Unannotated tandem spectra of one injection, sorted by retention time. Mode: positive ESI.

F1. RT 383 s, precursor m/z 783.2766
strong (>30%): 445.0566 399.0512
medium (5-30%): 783.2763 446.0597 427.0462 339.2277
weak (<5%): 638.2028 401.0668 400.0539 171.0765

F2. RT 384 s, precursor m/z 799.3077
strong (>30%): 445.0567 399.0514
medium (5-30%): 799.3095 783.2772 446.0593 427.0462
weak (<5%): 781.2963 401.0670 400.0535 355.2603 337.2491 171.0766 145.0972

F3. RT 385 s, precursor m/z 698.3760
strong (>30%): 323.2329 155.0815
medium (5-30%): 376.1511 358.1400 324.2363 305.2223 195.1379 167.1430 129.1022 112.0757 109.1011
weak (<5%): 219.0761 149.1325 123.0803

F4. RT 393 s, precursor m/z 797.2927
strong (>30%): 445.0568 399.0513
medium (5-30%): 797.2930 446.0596 427.0462 353.2433
weak (<5%): 401.0670 400.0541 171.0765 163.1482

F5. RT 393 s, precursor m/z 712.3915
strong (>30%): 337.2485 155.0815 129.1022
medium (5-30%): 376.1504 358.1401 355.2591 338.2520 319.2380 209.1535 163.1482 112.0757
weak (<5%): 219.0765 199.1440 156.0848

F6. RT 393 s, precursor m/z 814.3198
strong (>30%): 797.2930 445.0567
medium (5-30%): 798.2958 446.0598 427.0461 399.0512 353.2434
weak (<5%): 401.0677 171.0764

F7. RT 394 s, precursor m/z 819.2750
strong (>30%): 819.2748 375.2254
weak (<5%): 745.2507 734.3751 518.3671 467.0390 393.2329 378.0285 377.2413 376.2290 359.2305 357.2153 226.1767 123.0802

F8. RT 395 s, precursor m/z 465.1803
strong (>30%): 433.1538 387.1930 377.0914 331.1304
medium (5-30%): 465.1806 434.1567 409.1177 369.1827 332.1345 321.0288 313.1198 123.0804 117.0100 113.0597

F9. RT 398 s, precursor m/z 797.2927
strong (>30%): 445.0567 399.0513
medium (5-30%): 797.2929 446.0596 427.0464 353.2432
weak (<5%): 417.0611 401.0667 400.0543 171.0764 163.1481 145.0973

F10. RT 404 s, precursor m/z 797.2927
strong (>30%): 445.0568 399.0512
medium (5-30%): 797.2935 446.0599 427.0464 353.2436
weak (<5%): 401.0662 400.0549 171.0765 163.1480

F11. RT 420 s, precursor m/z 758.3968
strong (>30%): 367.2592 307.2379 155.0815 129.1022
medium (5-30%): 392.1451 385.2699 325.2484 308.2415 289.2274 100.0757
weak (<5%): 323.2326 199.1442 179.1430 151.1481

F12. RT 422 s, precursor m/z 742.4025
strong (>30%): 367.2592 307.2379 155.0815 129.1022 112.0757
medium (5-30%): 385.2690 376.1502 358.1395 325.2486 308.2413 289.2270 219.0762 179.1427 151.1482

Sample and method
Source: Streptomyces sp.
Instrument: Q Exactive
Medium: ISP-2 agar
Extract: methanol
Time: 14 days
Material: culture extract
Method: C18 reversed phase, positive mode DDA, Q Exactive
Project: 100 actinobacteria strains in ISP-2 media
